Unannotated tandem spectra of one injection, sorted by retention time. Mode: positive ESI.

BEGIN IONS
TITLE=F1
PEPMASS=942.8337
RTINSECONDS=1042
470.4184 100
469.4150 86
205.1944 27
471.4214 26
121.1006 21
265.2270 18
222.2210 17
149.1319 15
206.1979 12
109.1007 11
266.2301 9
223.2244 8
95.0851 7
135.1163 5
122.1040 5
150.1352 4
81.0694 4
END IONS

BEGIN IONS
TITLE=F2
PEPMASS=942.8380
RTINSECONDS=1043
470.4182 100
469.4147 84
471.4211 27
205.1943 26
121.1006 22
265.2267 17
222.2209 17
149.1318 14
206.1978 12
109.1006 11
266.2300 8
223.2243 8
95.0851 7
122.1040 5
135.1162 5
81.0695 4
150.1354 4
END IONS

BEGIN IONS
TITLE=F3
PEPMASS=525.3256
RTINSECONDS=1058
116.9505 100
118.9485 42
267.1166 37
321.1385 36
294.1275 34
323.1371 15
89.9394 15
296.1257 12
269.1163 12
91.9377 8
322.1408 7
295.1309 6
268.1204 5
285.1287 5
END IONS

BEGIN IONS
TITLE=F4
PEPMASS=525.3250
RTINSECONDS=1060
116.9503 100
321.1378 38
118.9484 36
294.1274 35
267.1166 32
89.9396 17
296.1256 16
269.1144 13
323.1367 12
295.1301 9
91.9379 8
322.1426 5
285.1280 5
268.1199 5
END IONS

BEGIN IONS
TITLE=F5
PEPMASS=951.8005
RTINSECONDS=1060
483.3936 100
236.2000 61
218.1897 56
484.3972 30
136.1114 14
219.1935 10
237.2039 9
485.3991 6
469.4148 5
220.2047 5
END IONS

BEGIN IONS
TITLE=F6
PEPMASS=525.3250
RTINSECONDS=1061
116.9502 100
118.9483 42
321.1378 36
294.1265 36
267.1158 33
89.9396 18
323.1362 16
296.1245 16
269.1145 11
91.9375 8
295.1306 7
322.1409 6
268.1192 5
END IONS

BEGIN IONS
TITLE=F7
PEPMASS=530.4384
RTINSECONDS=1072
264.2318 100
196.1691 30
118.9488 21
265.2354 19
269.1142 9
164.1437 8
296.1246 7
170.1538 6
323.1368 5
138.1269 5
91.9381 5
95.0858 5
197.1721 4
END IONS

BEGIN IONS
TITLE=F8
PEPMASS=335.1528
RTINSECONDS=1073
130.9661 100
132.9640 35
89.9396 26
267.1162 16
91.9379 12
103.9550 6
131.9644 6
269.1154 5
END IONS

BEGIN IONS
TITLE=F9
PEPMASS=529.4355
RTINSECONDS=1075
264.2318 100
118.9486 34
196.1694 30
265.2351 19
116.9501 14
269.1151 12
296.1265 10
323.1370 9
138.1267 8
95.0854 8
170.1538 7
91.9380 7
529.4385 7
122.0957 5
164.1425 5
END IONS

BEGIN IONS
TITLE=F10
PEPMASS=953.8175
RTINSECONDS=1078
220.2055 100
485.4102 35
221.2092 13
486.4143 12
469.4155 10
126.1275 7
95.0851 6
205.1948 6
152.1427 4
121.1011 4
END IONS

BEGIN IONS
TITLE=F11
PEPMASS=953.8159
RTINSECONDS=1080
220.2053 100
485.4097 34
221.2085 15
486.4134 12
469.4144 10
95.0848 7
205.1943 6
126.1272 6
467.3996 5
138.1274 5
152.1427 4
121.1006 4
END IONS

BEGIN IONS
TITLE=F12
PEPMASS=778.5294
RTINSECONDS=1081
282.1273 100
547.3318 65
184.0728 46
549.3320 33
284.1264 32
168.0781 27
280.1115 23
188.0488 22
548.3340 21
283.1317 15
218.1904 9
550.3341 8
190.0474 7
267.1164 6
313.1703 5
776.6526 5
END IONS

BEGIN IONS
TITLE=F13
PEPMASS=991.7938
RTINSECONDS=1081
260.1981 100
507.3920 29
261.2014 16
508.3945 10
991.7972 6
744.6016 5
END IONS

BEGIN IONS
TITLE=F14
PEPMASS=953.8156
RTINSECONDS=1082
220.2054 100
485.4100 32
467.3993 22
221.2090 18
486.4138 11
263.2111 10
469.4141 7
468.4030 7
95.0851 7
205.1945 5
126.1272 5
121.1009 5
138.1272 4
END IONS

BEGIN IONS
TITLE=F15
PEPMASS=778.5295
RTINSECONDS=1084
282.1273 100
547.3321 61
184.0728 36
284.1258 36
549.3309 26
548.3366 24
168.0776 23
188.0487 21
280.1116 19
283.1306 18
190.0473 9
218.1902 8
267.1175 7
550.3326 7
313.1715 5
END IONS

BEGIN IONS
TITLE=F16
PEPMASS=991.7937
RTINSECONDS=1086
260.1979 100
507.3915 30
261.2014 18
508.3956 9
991.7971 6
744.6008 5
END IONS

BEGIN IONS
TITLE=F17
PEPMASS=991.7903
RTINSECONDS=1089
260.1978 100
507.3921 27
261.2008 16
508.3961 9
991.8004 6
744.6015 5
220.2066 5
END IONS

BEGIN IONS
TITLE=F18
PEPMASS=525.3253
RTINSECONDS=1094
116.9504 100
118.9484 40
267.1166 32
294.1275 32
321.1383 26
89.9396 19
269.1147 12
323.1366 11
296.1256 10
91.9377 9
295.1301 6
268.1200 6
285.1261 5
322.1409 4
END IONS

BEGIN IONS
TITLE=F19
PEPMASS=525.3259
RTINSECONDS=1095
116.9502 100
118.9486 36
321.1386 35
267.1164 31
294.1276 31
89.9396 17
323.1364 15
296.1263 14
269.1154 12
91.9377 8
322.1420 8
285.1265 6
295.1304 6
268.1208 4
END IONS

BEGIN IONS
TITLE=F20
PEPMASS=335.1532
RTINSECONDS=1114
130.9660 100
132.9639 33
89.9396 26
267.1166 13
91.9379 8
103.9547 8
131.9632 6
294.1264 5
121.9653 5
133.9602 4
END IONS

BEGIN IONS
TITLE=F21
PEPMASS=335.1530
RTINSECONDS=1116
130.9659 100
132.9639 31
89.9396 29
267.1169 12
91.9378 11
103.9551 9
131.9633 8
294.1273 8
269.1146 5
121.9655 4
105.9534 4
199.0536 4
END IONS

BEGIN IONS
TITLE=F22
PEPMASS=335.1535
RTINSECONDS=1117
130.9661 100
132.9643 38
89.9396 38
267.1158 15
91.9377 14
131.9621 10
103.9550 7
121.9657 7
269.1159 6
199.0534 6
294.1278 5
133.9593 5
END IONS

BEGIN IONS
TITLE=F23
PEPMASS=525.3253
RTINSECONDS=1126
116.9502 100
118.9484 40
321.1378 32
267.1167 30
294.1273 29
89.9393 18
269.1145 17
323.1363 12
296.1252 11
91.9376 11
295.1303 6
285.1267 6
322.1406 6
268.1197 5
END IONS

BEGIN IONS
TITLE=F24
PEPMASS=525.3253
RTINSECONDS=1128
116.9504 100
118.9486 38
267.1165 31
294.1271 30
321.1381 27
89.9397 20
269.1152 13
323.1374 12
296.1252 10
91.9377 8
268.1191 5
322.1408 5
285.1273 4
295.1306 4
END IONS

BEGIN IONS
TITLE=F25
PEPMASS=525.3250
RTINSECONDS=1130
116.9504 100
118.9485 43
294.1272 40
267.1161 39
321.1386 35
89.9396 18
296.1254 17
269.1146 14
323.1365 12
322.1411 7
268.1200 6
91.9376 6
285.1272 5
295.1308 5
END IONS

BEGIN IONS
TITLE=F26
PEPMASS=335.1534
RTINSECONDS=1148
130.9659 100
132.9641 39
89.9395 37
91.9376 16
267.1165 13
103.9553 11
131.9628 11
121.9651 7
269.1142 6
294.1260 5
133.9596 4
END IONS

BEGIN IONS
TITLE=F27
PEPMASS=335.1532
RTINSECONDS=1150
130.9659 100
132.9640 39
89.9395 34
267.1161 16
91.9377 14
131.9617 11
103.9555 8
121.9656 6
269.1150 6
105.9526 4
294.1263 4
END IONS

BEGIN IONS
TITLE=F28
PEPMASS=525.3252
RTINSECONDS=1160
116.9504 100
118.9484 38
267.1159 32
294.1268 29
321.1387 26
89.9394 18
269.1149 13
323.1359 13
296.1255 9
91.9377 7
295.1305 5
268.1197 5
322.1423 4
END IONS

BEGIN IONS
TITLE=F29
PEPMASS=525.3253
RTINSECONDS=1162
116.9503 100
118.9484 41
267.1162 40
321.1378 30
294.1272 27
89.9395 21
323.1356 15
269.1147 13
296.1257 12
91.9378 9
285.1266 7
268.1195 6
295.1302 5
322.1427 5
END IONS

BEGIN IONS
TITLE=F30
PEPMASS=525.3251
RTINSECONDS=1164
116.9504 100
118.9486 40
294.1268 36
267.1162 32
321.1380 29
89.9395 18
323.1359 17
296.1255 13
269.1144 13
91.9378 7
268.1192 5
322.1427 5
295.1293 5
285.1273 5
END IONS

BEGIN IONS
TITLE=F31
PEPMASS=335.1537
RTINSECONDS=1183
130.9659 100
132.9643 40
89.9396 39
91.9375 17
267.1166 14
131.9620 9
121.9655 7
103.9553 6
269.1150 6
199.0527 6
294.1262 5
END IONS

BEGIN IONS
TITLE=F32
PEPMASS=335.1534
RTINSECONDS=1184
130.9657 100
132.9639 36
89.9396 34
267.1169 19
91.9379 15
103.9548 10
131.9628 9
121.9659 6
294.1273 6
269.1146 5
199.0539 4
105.9535 4
END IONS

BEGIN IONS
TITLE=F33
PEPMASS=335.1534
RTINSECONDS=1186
130.9660 100
132.9640 35
89.9393 35
267.1166 17
91.9378 16
103.9545 9
269.1136 6
131.9641 6
121.9660 5
294.1261 5
END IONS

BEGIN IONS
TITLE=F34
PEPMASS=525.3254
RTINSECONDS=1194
116.9503 100
118.9485 39
294.1270 31
267.1162 31
321.1382 30
89.9396 19
323.1369 12
269.1149 12
296.1254 8
91.9380 6
322.1406 6
285.1279 5
268.1198 5
295.1305 4
END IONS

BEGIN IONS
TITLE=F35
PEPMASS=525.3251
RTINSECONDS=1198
116.9504 100
294.1275 38
321.1382 36
118.9484 36
267.1163 34
89.9398 19
323.1368 15
296.1252 13
269.1146 11
322.1415 8
91.9376 7
285.1272 6
295.1301 5
268.1194 5
END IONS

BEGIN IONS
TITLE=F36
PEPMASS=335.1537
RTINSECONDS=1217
130.9661 100
132.9641 38
89.9396 36
267.1165 17
91.9377 16
103.9552 8
131.9626 7
133.9595 6
269.1154 5
121.9655 4
294.1281 4
END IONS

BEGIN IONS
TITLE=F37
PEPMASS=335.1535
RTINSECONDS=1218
130.9658 100
132.9639 41
89.9394 38
267.1169 13
91.9377 11
131.9631 9
103.9554 8
121.9650 7
294.1269 6
269.1137 5
133.9596 5
105.9538 4
199.0533 4
117.9463 4
END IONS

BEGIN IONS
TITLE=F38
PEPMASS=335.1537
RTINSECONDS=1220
130.9660 100
132.9642 39
89.9396 36
267.1166 19
91.9375 16
103.9550 10
131.9619 9
269.1147 7
121.9659 5
END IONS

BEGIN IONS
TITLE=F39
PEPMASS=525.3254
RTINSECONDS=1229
116.9502 100
118.9484 39
267.1162 36
294.1268 31
321.1380 30
89.9396 18
269.1147 13
323.1358 13
296.1255 12
91.9381 8
295.1297 6
285.1260 5
268.1189 4
322.1422 4
END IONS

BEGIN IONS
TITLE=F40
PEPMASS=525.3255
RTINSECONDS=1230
116.9502 100
118.9485 39
267.1159 32
294.1270 28
321.1377 28
89.9397 17
269.1152 11
296.1256 11
323.1360 10
91.9376 9
285.1271 7
268.1194 6
295.1298 5
322.1426 5
END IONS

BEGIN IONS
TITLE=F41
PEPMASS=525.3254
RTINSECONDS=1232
116.9502 100
118.9484 37
321.1373 34
267.1160 33
294.1266 30
323.1362 16
89.9395 14
296.1246 13
269.1143 13
91.9375 8
295.1311 5
268.1199 5
285.1270 5
322.1397 5
END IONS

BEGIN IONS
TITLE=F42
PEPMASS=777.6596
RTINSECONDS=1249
220.2049 100
485.4084 31
221.2082 15
486.4118 11
95.0850 10
126.1270 8
138.1270 6
281.2210 6
121.1004 6
152.1426 6
205.1941 5
109.1006 4
END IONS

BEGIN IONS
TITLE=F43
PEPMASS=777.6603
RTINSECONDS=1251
220.2048 100
485.4083 34
221.2083 16
486.4118 11
95.0850 11
126.1271 8
152.1425 7
121.1004 6
138.1270 6
281.2213 6
205.1940 6
109.1007 4
END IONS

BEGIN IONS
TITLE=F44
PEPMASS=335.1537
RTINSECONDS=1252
130.9660 100
132.9639 35
89.9397 32
267.1153 15
91.9375 12
131.9617 8
103.9555 6
269.1136 5
121.9654 4
END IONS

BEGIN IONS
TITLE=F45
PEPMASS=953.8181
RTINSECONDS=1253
222.2207 100
205.1943 69
121.1005 50
220.2050 45
485.4096 22
149.1318 21
223.2246 18
109.1004 16
95.0850 14
206.1974 10
953.8168 10
221.2083 9
135.1162 7
486.4129 7
281.2206 5
81.0697 4
END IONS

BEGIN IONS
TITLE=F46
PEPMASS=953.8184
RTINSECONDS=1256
222.2206 100
205.1940 66
121.1006 43
220.2052 43
485.4085 22
149.1319 19
109.1007 16
223.2241 14
95.0851 14
953.8170 11
206.1973 10
81.0691 7
221.2085 7
486.4131 6
135.1162 6
END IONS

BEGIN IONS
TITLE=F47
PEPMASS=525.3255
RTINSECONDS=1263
116.9502 100
118.9483 36
267.1160 33
321.1385 28
294.1269 26
89.9394 17
296.1252 14
269.1143 13
323.1348 12
322.1405 7
91.9376 7
285.1247 6
295.1311 5
268.1174 5
END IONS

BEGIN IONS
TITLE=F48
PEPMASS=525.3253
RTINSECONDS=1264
116.9504 100
118.9483 34
267.1161 29
294.1271 29
321.1378 29
89.9394 22
269.1147 13
91.9378 10
296.1255 9
323.1368 8
322.1396 7
285.1261 6
268.1202 5
295.1305 4
END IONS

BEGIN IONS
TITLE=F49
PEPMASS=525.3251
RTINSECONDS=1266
116.9503 100
118.9485 39
267.1159 34
321.1377 28
294.1265 27
89.9395 17
269.1142 11
323.1365 10
296.1251 10
91.9377 7
285.1261 5
268.1185 5
322.1413 5
END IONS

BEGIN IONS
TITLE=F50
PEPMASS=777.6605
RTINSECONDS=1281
220.2049 100
485.4086 34
221.2082 15
486.4120 10
95.0850 10
126.1271 7
281.2214 7
121.1005 6
152.1426 6
205.1939 6
138.1272 5
109.1009 4
END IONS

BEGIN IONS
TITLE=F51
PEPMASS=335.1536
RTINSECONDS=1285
130.9659 100
89.9396 38
132.9641 38
267.1157 18
91.9377 12
131.9619 10
103.9549 10
269.1149 7
121.9656 6
117.9449 4
END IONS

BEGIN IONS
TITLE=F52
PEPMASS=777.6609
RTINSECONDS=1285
220.2050 100
485.4089 38
221.2087 14
486.4124 11
95.0848 10
281.2212 7
121.1004 6
205.1948 6
152.1426 6
126.1272 5
138.1266 5
109.1004 5
END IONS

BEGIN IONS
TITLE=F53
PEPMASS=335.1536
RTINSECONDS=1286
130.9659 100
89.9395 38
132.9645 35
91.9376 18
267.1163 17
103.9552 8
131.9627 7
269.1140 6
121.9659 5
294.1268 5
END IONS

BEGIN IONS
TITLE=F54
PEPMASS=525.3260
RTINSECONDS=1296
116.9502 100
118.9488 39
267.1162 32
294.1270 28
321.1376 26
89.9397 20
296.1252 13
269.1138 12
323.1367 12
91.9374 7
268.1189 7
295.1297 6
322.1406 6
285.1255 6
END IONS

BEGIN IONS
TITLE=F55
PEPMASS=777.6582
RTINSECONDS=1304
184.0722 100
168.0773 44
220.2048 36
485.4095 15
221.2092 8
185.0754 7
95.0847 7
486.4135 5
END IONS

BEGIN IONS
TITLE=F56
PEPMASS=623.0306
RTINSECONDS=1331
623.0314 100
540.0057 81
558.0164 35
477.9888 34
475.9943 31
393.9706 30
455.9863 25
413.9774 22
351.9603 17
END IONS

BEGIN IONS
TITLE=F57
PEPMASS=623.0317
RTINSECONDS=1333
623.0325 100
540.0065 83
477.9891 36
393.9697 31
558.0159 29
475.9949 21
331.9545 16
455.9875 16
541.0080 15
415.9728 14
END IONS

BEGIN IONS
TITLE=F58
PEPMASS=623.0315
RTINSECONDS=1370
623.0327 100
540.0064 80
477.9903 39
558.0176 33
393.9713 27
475.9936 25
455.9890 20
413.9767 19
331.9550 15
415.9723 13
289.9431 12
END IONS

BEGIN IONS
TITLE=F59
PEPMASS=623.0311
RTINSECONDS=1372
623.0318 100
540.0067 85
477.9882 41
558.0153 35
455.9876 32
393.9696 31
475.9948 26
413.9773 20
331.9532 16
415.9738 15
END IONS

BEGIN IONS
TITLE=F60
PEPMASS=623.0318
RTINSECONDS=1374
623.0328 100
540.0063 86
477.9887 49
558.0177 37
393.9705 35
475.9948 30
455.9878 26
331.9544 21
415.9725 21
413.9758 19
351.9605 13
269.9362 13
END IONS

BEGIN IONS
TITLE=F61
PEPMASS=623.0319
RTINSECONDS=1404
623.0319 100
540.0057 89
477.9885 45
393.9707 39
558.0168 38
455.9875 32
475.9944 31
331.9529 22
413.9760 21
415.9724 19
541.0090 14
351.9595 13
END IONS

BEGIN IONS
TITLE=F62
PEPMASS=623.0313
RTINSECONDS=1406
623.0323 100
540.0078 93
477.9902 50
393.9709 41
475.9949 37
455.9879 37
558.0158 35
413.9779 25
331.9543 20
351.9592 19
415.9727 19
289.9445 13
269.9374 12
373.9633 12
END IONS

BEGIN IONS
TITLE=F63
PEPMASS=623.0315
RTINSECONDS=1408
623.0319 100
540.0063 71
477.9897 36
393.9700 32
558.0162 31
475.9944 29
455.9880 23
331.9547 16
415.9717 15
413.9789 14
351.9595 10
END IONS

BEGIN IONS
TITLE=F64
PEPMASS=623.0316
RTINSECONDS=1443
623.0319 100
540.0062 75
477.9897 35
558.0162 31
475.9925 26
393.9712 24
331.9532 21
455.9879 19
415.9735 19
413.9774 18
351.9599 13
289.9431 11
END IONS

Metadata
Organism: Dictyonella (sponge)
Study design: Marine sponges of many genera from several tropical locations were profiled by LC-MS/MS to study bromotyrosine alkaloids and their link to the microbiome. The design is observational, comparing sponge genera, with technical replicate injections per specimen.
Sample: material: frozen sponge tissue; extract: dichloromethane-methanol (1:1); setting: Solomon Islands; method: C18 reversed phase, positive ESI, Bruker ImpactII Qq-TOF
Study: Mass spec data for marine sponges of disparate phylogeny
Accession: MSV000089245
